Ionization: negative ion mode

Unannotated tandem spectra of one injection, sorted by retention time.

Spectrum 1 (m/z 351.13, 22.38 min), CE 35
248.95:100
305.21:84
292.87:73
306.11:32
209.10:21
333.09:15
291.92:15
294.97:12
231.09:10
250.08:8
112.89:7
293.86:7
307.04:7
207.00:5
100.91:5
334.14:5
215.08:4
291.02:4

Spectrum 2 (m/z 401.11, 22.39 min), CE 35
355.00:100
332.96:25
382.74:21
356.99:21
333.75:12
332.09:11
356.10:9
220.91:9
180.74:8
370.08:8
248.92:7
354.36:6
342.78:6
220.12:5
331.12:5
341.66:5
328.25:5
381.74:4

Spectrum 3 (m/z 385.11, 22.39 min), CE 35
222.95:100
246.94:51
205.05:45
347.86:19
265.04:13
325.06:9
295.09:9
224.05:7
348.89:6
247.95:6
367.00:5
277.14:4
164.06:3
206.11:3
316.95:2
190.13:2
326.94:2

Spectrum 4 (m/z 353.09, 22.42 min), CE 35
191.00:100
248.94:6
192.06:6
179.05:4
294.87:4

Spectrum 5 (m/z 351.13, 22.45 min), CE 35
292.84:100
306.04:35
249.07:35
209.01:30
305.14:28
294.98:22
291.83:14
293.91:10
333.19:8
307.08:7
322.96:5
290.97:4
267.05:4
208.03:4
231.03:3
209.99:3
215.15:3
304.34:3

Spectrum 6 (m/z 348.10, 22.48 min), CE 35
206.96:100
304.00:99
290.80:28
305.10:4
207.96:3
278.87:3

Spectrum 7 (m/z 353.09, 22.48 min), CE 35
191.02:100
294.90:9
191.99:9
249.02:5
179.05:4
296.97:3
293.94:3

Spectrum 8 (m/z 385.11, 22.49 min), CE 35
223.03:100
246.99:54
205.03:50
347.83:26
295.08:18
265.05:17
325.05:11
224.11:7
248.00:6
326.78:6
367.06:6
316.51:5
205.97:5
348.79:4
338.91:4
328.75:3
276.97:2
340.97:2

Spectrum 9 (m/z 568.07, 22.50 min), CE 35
347.93:100
207.03:18
304.02:18
521.82:11
348.75:5
219.04:4
500.74:4
510.77:4
521.13:3
498.75:3
346.57:3
499.68:3
523.07:2
415.29:2
404.74:2
323.97:2
405.85:2
525.33:2

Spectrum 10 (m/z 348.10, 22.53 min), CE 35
303.98:100
207.01:96
290.84:28
305.02:5
208.09:3
278.93:2

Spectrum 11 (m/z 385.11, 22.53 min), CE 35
223.00:100
205.01:42
246.99:40
347.78:40
295.02:28
264.94:22
316.81:14
325.24:12
326.71:11
224.09:10
248.91:7
339.82:7
348.90:6
324.58:6
248.12:6
366.98:5
205.97:4
266.98:3

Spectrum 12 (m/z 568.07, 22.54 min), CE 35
347.78:100
207.03:17
304.11:15
521.78:9
218.88:8
520.87:5
500.78:5
498.66:4
499.98:3
524.48:3
348.71:3
484.23:2
508.92:2
548.37:2
416.88:2

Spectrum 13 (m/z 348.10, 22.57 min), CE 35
206.99:100
304.02:98
290.94:29
305.05:7
208.06:4
278.96:3

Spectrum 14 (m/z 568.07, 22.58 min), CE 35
347.85:100
206.92:16
304.04:15
348.83:8
500.68:6
498.73:6
522.91:5
520.58:5
521.83:4
510.85:4
416.18:4
432.76:4
276.77:3
548.70:3
218.83:2
508.80:2
499.81:2

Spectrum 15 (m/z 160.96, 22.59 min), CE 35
160.94:100
124.88:43
130.90:21
97.08:10
116.75:8
128.85:6
113.10:4
101.11:3
131.81:2
132.81:2
134.07:2
113.93:2
88.78:2
73.04:2

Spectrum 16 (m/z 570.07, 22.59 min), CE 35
347.76:100
348.79:21
523.00:16
304.05:12
207.03:12
522.22:7
502.08:7
500.82:6
525.06:6
349.93:5
523.87:5
432.53:4
305.03:4
208.20:4
511.07:3
407.29:2
527.11:2
457.36:2

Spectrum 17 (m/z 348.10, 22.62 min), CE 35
303.98:100
206.99:97
290.82:25
305.09:5
208.01:3
278.87:3

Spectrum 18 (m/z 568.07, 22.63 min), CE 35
347.94:100
207.02:22
303.94:19
500.77:7
522.68:7
521.74:6
219.12:5
499.91:4
407.11:3
523.63:3
432.60:3
510.74:3
508.94:2
348.87:2
355.00:2
498.89:2
484.60:2

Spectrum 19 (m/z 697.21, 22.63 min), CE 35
593.00:100
599.30:94
347.87:87
619.11:54
593.88:44
652.76:42
600.44:40
649.85:40
538.13:27
640.86:23
207.05:23
651.26:20
304.25:18
629.82:15
654.07:14
675.58:14
628.64:13
541.08:12

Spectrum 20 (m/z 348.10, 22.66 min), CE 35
303.99:100
206.95:95
290.81:28
304.96:6
278.75:4
208.05:4

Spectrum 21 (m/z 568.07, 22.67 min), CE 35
347.88:100
304.08:17
206.93:13
522.19:8
521.24:8
523.07:7
500.78:4
484.59:4
218.86:3
439.02:3
498.63:2
508.68:2
405.05:2
482.78:2
269.98:2

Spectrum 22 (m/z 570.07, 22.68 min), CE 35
347.83:100
348.93:44
207.06:34
304.07:24
522.73:17
500.65:16
502.76:9
523.92:8
502.04:6
508.07:6
524.79:6
305.10:5
349.89:5
306.10:5
551.00:5
208.09:5
327.03:4
221.01:3

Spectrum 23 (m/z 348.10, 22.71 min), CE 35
304.00:100
206.99:97
290.86:27
305.06:5
208.12:4
278.86:3

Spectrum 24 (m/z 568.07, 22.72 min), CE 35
347.83:100
206.92:24
304.05:15
521.96:9
521.06:9
498.90:7
500.78:5
432.86:4
508.86:4
218.91:4
348.89:3
484.11:3
510.79:3
522.89:3
502.73:3
479.86:3
548.92:2
478.30:2

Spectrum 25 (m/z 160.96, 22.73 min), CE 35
160.95:100
124.81:54
131.03:42
143.14:17
112.97:15
125.93:14
115.98:14
101.03:11
85.03:7
89.04:7
126.84:6
144.30:5
96.91:4
70.99:3
133.22:3
86.70:3
117.05:2
140.89:2

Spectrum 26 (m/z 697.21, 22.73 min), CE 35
599.39:100
592.90:76
347.87:43
538.06:24
618.93:22
649.53:22
652.95:21
650.28:21
628.54:17
593.97:14
651.55:13
600.41:11
575.07:11
635.79:10
576.51:9
640.72:9
460.04:9
603.45:9

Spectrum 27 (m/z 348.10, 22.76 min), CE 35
304.03:100
207.04:93
290.91:23
305.04:6
208.14:4
278.95:2

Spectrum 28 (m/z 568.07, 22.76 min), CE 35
347.73:100
206.95:22
304.16:17
521.31:8
484.14:5
499.50:5
521.94:5
218.85:4
551.27:4
520.01:3
208.10:3
522.96:3
348.87:3
432.64:3
305.10:3
525.08:3
481.79:2
539.98:2

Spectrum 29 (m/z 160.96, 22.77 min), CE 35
161.02:100
124.97:60
131.05:12
113.01:7
116.93:7
70.87:6
88.69:5
147.12:4
131.82:3
140.92:3
114.86:2
143.10:2
144.16:2
128.91:2

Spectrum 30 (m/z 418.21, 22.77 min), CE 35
348.83:100
350.80:63
304.97:21
349.88:18
206.94:10
207.92:10
208.99:7
306.09:7
370.87:4
372.78:4
400.07:3
352.69:2
347.83:2
280.96:2
256.24:2

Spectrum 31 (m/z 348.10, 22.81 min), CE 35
206.99:100
304.03:98
290.90:28
305.02:6
279.00:4
208.06:3

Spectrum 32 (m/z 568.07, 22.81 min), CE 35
347.95:100
207.04:23
304.11:18
521.09:13
347.29:12
521.95:7
484.58:7
522.93:5
499.01:5
218.98:3
520.35:3
500.89:3
500.10:3
416.78:3
433.01:3
548.92:3
324.77:2
322.66:2

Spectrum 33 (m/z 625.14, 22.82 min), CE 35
316.97:100
316.06:31
317.92:24
299.08:18
315.03:12
271.07:11
607.00:10
578.28:9
579.07:8
402.12:7
199.14:5
287.08:5
252.96:5
580.95:5
297.10:4
539.00:4
231.07:4
607.89:4

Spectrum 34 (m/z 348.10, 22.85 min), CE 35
303.98:100
207.02:99
290.88:27
305.01:5
208.09:4
278.83:3

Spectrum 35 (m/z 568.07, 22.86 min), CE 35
347.82:100
206.98:21
304.23:21
523.09:16
521.57:10
520.64:10
498.79:7
218.83:5
305.07:4
348.94:4
550.36:3
548.48:3
500.53:3
484.97:3
322.77:3
499.80:3
407.24:2
324.85:2

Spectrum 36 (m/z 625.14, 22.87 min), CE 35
317.07:100
315.98:36
298.96:30
315.03:15
578.32:13
556.74:12
271.16:10
318.03:10
286.91:8
607.37:7
255.06:7
359.14:6
580.72:5
243.14:5
244.89:4
489.23:4
555.76:4
463.11:4

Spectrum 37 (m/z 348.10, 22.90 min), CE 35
206.97:100
304.01:95
290.83:26
304.96:6
207.96:3
278.76:2

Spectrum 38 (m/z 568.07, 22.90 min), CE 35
347.83:100
207.02:14
304.15:12
521.83:7
522.79:7
520.86:7
432.37:5
498.57:5
324.85:4
348.87:3
482.67:3
511.06:3
550.66:2
455.25:2
305.11:2
524.45:2

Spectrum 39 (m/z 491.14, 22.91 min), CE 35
292.90:100
444.68:56
422.79:10
354.92:9
294.03:9
413.00:6
443.37:5
445.76:4
328.10:4
446.87:3
401.82:3
406.04:2
430.10:2
421.73:2
384.72:2

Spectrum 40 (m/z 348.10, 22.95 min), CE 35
303.98:100
206.95:97
290.82:28
305.07:5
208.07:3
278.79:2

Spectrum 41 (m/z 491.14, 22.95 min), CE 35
293.04:100
444.53:40
445.35:11
422.51:11
294.07:8
413.03:6
354.78:5
446.17:2

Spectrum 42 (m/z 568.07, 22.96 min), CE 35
347.86:100
303.99:14
207.08:12
520.73:10
522.88:7
521.77:6
218.96:5
484.67:4
348.88:4
498.59:3
416.25:3
500.53:3
432.77:2
510.65:2

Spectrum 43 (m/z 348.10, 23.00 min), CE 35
303.98:100
206.94:93
290.84:30
305.07:6
208.08:4
278.93:3

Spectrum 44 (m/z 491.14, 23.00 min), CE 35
292.93:100
444.73:42
294.01:11
445.80:7
422.74:6
444.11:4
354.98:3
413.18:2

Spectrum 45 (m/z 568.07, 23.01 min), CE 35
347.80:100
207.05:31
304.03:14
522.82:10
219.11:5
521.81:5
520.96:4
500.60:3
348.74:3
484.24:3
504.47:3
172.88:2
549.02:2
464.97:2

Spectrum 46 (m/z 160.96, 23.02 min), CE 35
160.93:100
124.95:48
131.03:20
142.90:19
100.65:6
92.83:6
88.92:5
114.93:5
127.00:4
72.94:4
112.88:4
116.13:4
133.07:3
118.22:3
117.19:2
76.22:2
74.78:2

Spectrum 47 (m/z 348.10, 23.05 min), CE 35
304.01:100
207.02:99
290.86:24
305.10:8
207.96:6
278.98:4

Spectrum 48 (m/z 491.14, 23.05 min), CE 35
292.96:100
444.57:37
294.01:11
445.54:8
422.80:6
354.60:6
413.06:6

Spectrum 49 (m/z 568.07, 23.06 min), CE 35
347.83:100
207.07:25
304.14:17
520.88:9
521.57:8
348.96:6
219.04:5
500.97:5
511.05:4
304.86:4
548.64:4
430.80:4
549.57:3
498.80:2
522.27:2
453.83:2

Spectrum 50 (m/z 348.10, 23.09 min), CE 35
304.01:100
206.98:99
290.86:28
305.18:4
208.05:3
278.87:2

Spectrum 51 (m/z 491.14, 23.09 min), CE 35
292.97:100
444.55:42
293.94:10
422.70:7
445.53:6
354.63:3
472.92:3
413.15:2

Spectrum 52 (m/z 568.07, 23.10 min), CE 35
347.80:100
304.06:15
207.06:15
521.91:7
521.28:7
348.97:6
500.83:5
482.14:4
498.79:3
346.38:2
506.84:2
341.03:2
324.87:2

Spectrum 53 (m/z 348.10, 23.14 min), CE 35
304.02:100
206.98:99
290.88:29
305.00:5
208.08:3

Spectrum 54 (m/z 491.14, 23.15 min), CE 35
292.93:100
444.69:45
294.01:8
445.89:7
422.82:6
354.82:5
413.10:3

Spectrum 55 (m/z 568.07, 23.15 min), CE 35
347.90:100
303.99:21
206.92:18
521.66:12
500.66:9
522.95:8
416.69:5
510.76:4
218.99:4
348.89:3
498.62:3
484.85:3
547.26:3
523.97:3
548.85:3
415.82:2

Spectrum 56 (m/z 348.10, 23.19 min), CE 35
206.99:100
304.04:99
290.87:27
305.10:4
278.87:4
208.11:3

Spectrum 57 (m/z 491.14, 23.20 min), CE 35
292.96:100
444.92:33
444.13:22
422.59:16
354.85:9
294.05:9
447.24:5
462.36:3
351.04:3
412.74:3
413.48:3
339.08:3
355.82:3
405.71:3
401.83:3
433.05:2
446.01:2
424.94:2

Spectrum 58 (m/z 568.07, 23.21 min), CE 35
347.84:100
207.09:14
304.08:10
522.86:8
521.78:3
348.90:3
549.12:2
549.89:2
218.96:2

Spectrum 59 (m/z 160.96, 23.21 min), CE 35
160.96:100
124.97:23
131.05:14
114.90:5
92.78:4
131.78:4
126.87:2
86.79:2
121.04:2
143.16:2
141.11:2
133.09:1

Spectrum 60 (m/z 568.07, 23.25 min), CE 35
347.89:100
304.15:17
207.05:15
523.03:10
521.84:8
348.97:5
550.99:5
500.52:4
431.78:3
520.96:3
430.72:2
256.94:2

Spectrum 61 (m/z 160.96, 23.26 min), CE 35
160.90:100
124.98:55
100.91:22
143.00:10
112.83:6
131.05:6
89.10:6
144.85:4
117.06:3
130.05:3
142.21:3
127.21:2
129.20:2
118.92:2

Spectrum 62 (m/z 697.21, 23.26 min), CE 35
347.97:100
599.23:84
679.20:78
653.04:63
650.99:46
537.89:39
593.06:35
593.93:24
640.50:21
494.18:19
619.03:19
638.68:19
600.34:18
538.88:15
601.56:15
304.18:14
651.84:13
459.81:12

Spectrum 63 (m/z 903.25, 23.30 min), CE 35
609.04:100
591.08:40
300.07:37
301.03:32
637.05:30
610.15:23
342.98:22
723.15:14
741.15:10
302.14:8
592.22:8
638.06:6
742.20:5
859.10:5
757.14:5
344.10:5
270.94:5
547.08:4

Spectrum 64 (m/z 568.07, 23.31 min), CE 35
347.93:100
206.98:25
304.11:22
521.96:16
520.79:10
500.70:6
348.83:6
522.72:5
498.31:4
218.95:4
508.83:4
523.47:4
549.21:4
510.84:3
430.57:3
524.34:2

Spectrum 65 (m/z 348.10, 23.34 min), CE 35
303.98:100
207.01:96
290.79:26
305.09:4
207.99:3
278.87:2

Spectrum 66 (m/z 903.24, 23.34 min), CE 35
609.09:100
301.12:50
637.03:41
591.04:41
343.03:36
300.03:29
723.24:26
741.05:25
610.17:19
592.05:13
833.25:13
835.27:9
547.04:9
638.09:8
856.49:8
325.17:7
367.03:7
885.10:7

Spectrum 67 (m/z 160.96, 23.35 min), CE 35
160.90:100
124.92:48
130.98:15
112.89:9
143.09:8
89.10:4
82.89:4
125.98:3
92.85:3
84.88:3
83.93:3
116.14:2
132.14:2
70.93:2
58.71:2
133.96:2
127.00:2

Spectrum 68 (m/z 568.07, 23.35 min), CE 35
347.82:100
206.97:25
304.04:15
499.87:10
520.93:9
521.85:8
522.77:8
218.97:6
348.90:4
549.32:4
483.86:3
523.56:3
484.73:2
525.54:2
510.94:2

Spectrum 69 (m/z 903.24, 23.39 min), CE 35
609.02:100
300.98:57
342.94:51
299.99:51
591.15:48
637.01:41
610.01:35
741.18:34
723.01:22
592.06:21
271.05:14
638.16:11
854.60:10
547.14:9
742.15:9
855.69:9
833.43:8
344.04:8

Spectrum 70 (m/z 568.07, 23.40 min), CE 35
347.85:100
304.13:20
206.95:19
521.84:10
498.66:8
348.79:5
500.82:4
520.78:3
435.15:3
305.25:3
549.87:3
508.75:3
522.92:2
484.62:2
415.74:2
566.28:2

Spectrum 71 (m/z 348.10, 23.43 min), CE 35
206.99:100
304.02:94
290.83:27
278.84:4
208.05:4
305.18:4

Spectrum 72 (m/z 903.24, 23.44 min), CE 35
609.07:100
301.03:53
300.13:45
637.11:30
590.98:30
833.31:26
854.46:22
741.73:22
547.15:21
757.28:21
871.06:19
723.15:17
638.12:16
855.52:16
767.82:16
343.15:16
883.41:14
464.94:13

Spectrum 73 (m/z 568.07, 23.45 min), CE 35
347.87:100
207.06:30
521.62:23
304.14:21
523.02:8
348.89:6
523.87:5
500.85:4
499.94:4
519.89:3
494.71:3
498.48:3
322.86:2
555.59:2
445.47:2

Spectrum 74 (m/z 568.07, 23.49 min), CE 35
347.83:100
206.89:17
304.05:14
521.12:7
500.87:6
484.62:6
498.88:6
218.88:5
349.08:4
521.97:4
520.17:4
511.05:4
508.83:4
243.04:4
549.38:3
477.31:3
404.25:2
432.73:2
